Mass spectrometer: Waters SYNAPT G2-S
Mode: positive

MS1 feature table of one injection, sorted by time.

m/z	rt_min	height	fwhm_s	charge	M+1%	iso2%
521.203	9.53	4.3e2	18	-	-	-
1054.277	9.54	5.7e2	6	-	-	-
230.244	9.54	4.4e2	3	-	-	-
541.375	9.55	5.8e2	9	-	-	-
270.141	9.55	4.7e2	9	-	-	-
491.208	9.56	4.3e2	13	-	-	-
528.186	9.57	5.5e2	4	-	-	-
745.340	9.57	4.7e2	7	-	-	-
111.090	9.59	7.9e2	6	-	-	-
195.119	9.59	4.9e2	6	-	-	-
505.227	9.59	6.2e2	18	-	-	-
620.297	9.59	5.6e2	7	-	-	-
919.192	9.59	4.4e2	4	-	-	-
898.213	9.62	6.7e2	12	-	-	-
603.267	9.62	4.3e2	11	-	-	-
615.200	9.63	5.2e2	7	-	-	-
551.243	9.63	4.3e2	5	-	-	-
429.031	9.64	6.8e2	7	-	-	-
918.155	9.64	5.0e2	8	-	-	-
508.329	9.64	4.7e2	6	-	-	-
473.131	9.64	4.3e2	7	-	-	-
770.111	9.64	4.3e2	6	-	-	-
240.228	9.65	7.2e2	16	-	-	-
329.107	9.65	6.4e2	5	-	-	-
566.213	9.65	4.8e2	7	-	-	-
954.146	9.65	7.2e2	7	-	-	-
542.372	9.65	7.1e2	3	1	44	-
981.266	9.65	6.2e2	10	-	-	-
643.262	9.65	5.7e2	13	1	48	-
617.040	9.65	4.7e2	12	-	-	-
447.129	9.65	4.5e2	3	-	-	-
536.155	9.65	4.3e2	9	-	-	-
471.174	9.65	4.3e2	8	-	-	-
378.159	9.65	4.2e2	21	-	-	-
455.139	9.65	4.1e2	11	-	-	-
458.599	9.66	7.0e2	14	-	-	-
454.153	9.66	5.7e2	4	-	-	-
816.368	9.66	5.5e2	12	-	-	-
610.170	9.66	5.1e2	5	-	-	-
404.128	9.66	4.3e2	8	-	-	-
924.173	9.66	4.2e2	3	-	-	-
936.167	9.67	6.5e2	4	-	-	-
470.128	9.67	5.8e2	7	-	-	-
391.146	9.68	6.7e2	17	-	-	-
528.190	9.68	6.3e2	11	-	-	-
670.261	9.68	5.9e2	13	-	-	-
691.324	9.68	5.6e2	14	-	-	-
577.242	9.68	4.5e2	6	-	-	-
564.259	9.68	6.7e2	11	1	31	-
371.244	9.68	6.2e2	5	-	-	-
648.302	9.68	6.1e2	13	-	-	-
537.260	9.68	5.4e2	12	-	-	-
913.186	9.68	4.9e2	5	-	-	-
159.056	9.68	4.6e2	7	-	-	-
136.060	9.69	8.2e2	9	-	-	-
324.143	9.69	7.9e2	10	-	-	-
59.059	9.69	7.2e2	14	-	-	-
939.175	9.69	6.9e2	8	-	-	-
173.126	9.69	6.8e2	12	-	-	-
620.294	9.69	5.7e2	3	-	-	-
918.203	9.69	5.1e2	3	-	-	-
592.242	9.69	5.1e2	13	-	-	-
292.119	9.69	4.6e2	8	-	-	-
410.019	9.69	4.4e2	11	-	-	-
599.224	9.70	8.3e2	11	1	26	-
718.329	9.70	5.9e2	3	-	-	-
621.275	9.70	5.4e2	13	-	-	-
983.260	9.70	5.4e2	19	-	-	-
502.194	9.70	5.1e2	6	-	-	-
544.162	9.70	4.7e2	14	-	-	-
960.155	9.70	8.4e2	10	-	-	-
458.594	9.70	8.1e2	12	2	65	-
493.222	9.70	7.4e2	13	-	-	-
559.229	9.70	6.8e2	2	-	-	-
588.201	9.70	6.5e2	10	-	-	-
163.040	9.70	4.1e2	6	-	-	-
375.092	9.71	8.4e2	23	-	-	-
422.188	9.71	7.3e2	14	1	34	-
457.154	9.71	5.5e2	19	-	-	-
329.101	9.72	4.9e2	7	-	-	-
696.350	9.73	6.0e2	6	-	-	-
734.311	9.73	5.3e2	16	-	-	-
371.248	9.74	7.5e2	10	-	-	-
493.229	9.74	4.6e2	4	-	-	-
432.167	9.76	6.2e2	4	-	-	-
324.149	9.76	5.6e2	3	-	-	-
485.207	9.76	4.2e2	3	-	-	-
909.242	9.76	7.2e2	16	-	-	-
550.243	9.76	7.0e2	4	-	-	-
241.268	9.76	5.6e2	3	-	-	-
295.123	9.76	5.3e2	4	-	-	-
400.137	9.76	5.0e2	4	-	-	-
414.177	9.76	4.5e2	2	-	-	-
145.096	9.76	4.2e2	3	-	-	-
686.189	9.77	8.5e2	35	-	-	-
391.148	9.77	5.9e2	3	-	-	-
277.113	9.77	5.5e2	3	-	-	-
275.102	9.77	4.2e2	3	-	-	-
608.291	9.77	4.2e2	4	-	-	-
610.177	9.77	7.4e2	5	-	-	-
329.107	9.77	5.7e2	2	-	-	-
462.183	9.77	4.6e2	24	-	-	-
512.361	9.78	8.1e2	6	-	-	-
489.182	9.78	5.5e2	8	-	-	-
432.176	9.78	4.7e2	2	-	-	-
341.238	9.78	4.6e2	3	-	-	-
433.156	9.79	4.6e2	3	-	-	-
652.319	9.79	4.4e2	2	-	-	-
532.231	9.80	6.9e2	8	1	49	-
983.267	9.80	6.3e2	3	-	-	-
485.200	9.80	5.9e2	2	-	-	-
511.231	9.80	5.0e2	3	-	-	-
835.225	9.80	8.2e2	18	-	-	-
346.305	9.80	6.5e2	9	-	-	-
378.160	9.80	5.2e2	11	-	-	-
341.178	9.80	4.4e2	1	-	-	-
236.088	9.80	4.3e2	6	-	-	-
528.258	9.81	6.7e2	5	1	50	-
559.228	9.81	5.0e2	2	-	-	-
489.199	9.81	4.7e2	11	-	-	-
669.344	9.81	4.5e2	9	-	-	-
417.161	9.81	8.4e2	13	-	-	-
761.210	9.82	6.5e2	6	-	-	-
258.275	9.82	5.0e2	4	-	-	-
324.151	9.82	4.4e2	5	-	-	-
751.225	9.82	8.3e2	2	-	-	-
381.075	9.82	6.6e2	4	-	-	-
435.171	9.82	6.1e2	12	-	-	-
400.135	9.82	5.4e2	23	-	-	-
304.077	9.82	4.3e2	6	-	-	-
280.093	9.83	5.0e2	12	-	-	-
510.247	9.83	5.5e2	16	-	-	-
485.194	9.83	5.5e2	5	-	-	-
626.322	9.83	4.7e2	4	-	-	-
686.191	9.84	8.1e2	11	-	-	-
319.126	9.84	7.6e2	10	-	-	-
836.221	9.84	4.8e2	11	-	-	-
599.292	9.87	6.0e2	21	-	-	-
159.074	9.88	5.8e2	7	-	-	-
329.100	9.88	5.6e2	10	-	-	-
983.255	9.89	4.6e2	12	-	-	-
183.081	9.90	5.9e2	10	-	-	-
145.095	9.90	5.8e2	2	-	-	-
195.119	9.90	4.8e2	2	-	-	-
156.074	9.90	4.7e2	7	-	-	-
361.135	9.91	5.7e2	10	-	-	-
270.141	9.91	5.5e2	21	-	-	-
485.206	9.91	4.8e2	7	-	-	-
240.228	9.91	7.9e2	14	-	-	-
696.355	9.91	6.0e2	6	-	-	-
242.280	9.91	5.8e2	7	-	-	-
554.281	9.91	5.6e2	6	-	-	-
529.359	9.91	4.8e2	4	-	-	-
338.158	9.91	4.7e2	6	-	-	-
241.268	9.91	4.3e2	3	-	-	-
648.277	9.93	5.4e2	8	-	-	-
487.503	9.93	5.0e2	4	-	-	-
324.146	9.93	6.5e2	8	-	-	-
349.127	9.93	5.5e2	3	-	-	-
528.256	9.94	6.4e2	8	-	-	-
581.283	9.94	4.9e2	22	-	-	-
275.089	9.94	4.6e2	9	-	-	-
364.135	9.94	5.8e2	7	-	-	-
752.228	9.94	4.9e2	1	-	-	-
409.173	9.95	6.4e2	7	-	-	-
416.149	9.95	6.1e2	12	-	-	-
374.335	9.95	4.6e2	8	-	-	-
180.099	9.96	5.8e2	15	-	-	-
422.182	9.96	4.9e2	3	-	-	-
304.081	9.96	4.7e2	6	-	-	-
268.296	9.97	5.0e2	13	-	-	-
241.269	9.97	4.6e2	5	-	-	-
505.227	9.97	5.7e2	13	-	-	-
611.175	9.97	4.7e2	10	-	-	-
202.177	9.97	4.5e2	5	-	-	-
502.195	9.97	4.4e2	5	-	-	-
434.192	9.97	5.5e2	3	-	-	-
359.112	9.97	5.3e2	3	-	-	-
324.140	9.97	4.9e2	9	-	-	-
599.300	9.97	4.7e2	8	-	-	-
230.244	9.97	4.4e2	19	-	-	-
422.188	9.98	6.8e2	12	-	-	-
206.992	9.98	6.5e2	2	-	-	-
1055.276	9.98	6.3e2	3	-	-	-
351.151	9.98	5.5e2	8	-	-	-
491.207	9.98	4.9e2	7	-	-	-
550.236	9.98	4.8e2	6	-	-	-
648.298	9.98	4.5e2	2	-	-	-
608.298	9.98	4.3e2	3	-	-	-
615.198	9.99	4.5e2	8	-	-	-
932.171	10.00	8.0e2	4	-	-	-
686.236	10.00	4.9e2	7	-	-	-
938.166	10.02	7.7e2	3	1	51	-
588.200	10.02	7.5e2	4	-	-	-
127.109	10.02	6.7e2	5	-	-	-
261.122	10.02	6.2e2	5	-	-	-
960.157	10.02	5.7e2	6	-	-	-
485.199	10.02	4.5e2	5	-	-	-
707.299	10.02	4.1e2	6	-	-	-
718.334	10.02	8.5e2	9	1	48	-
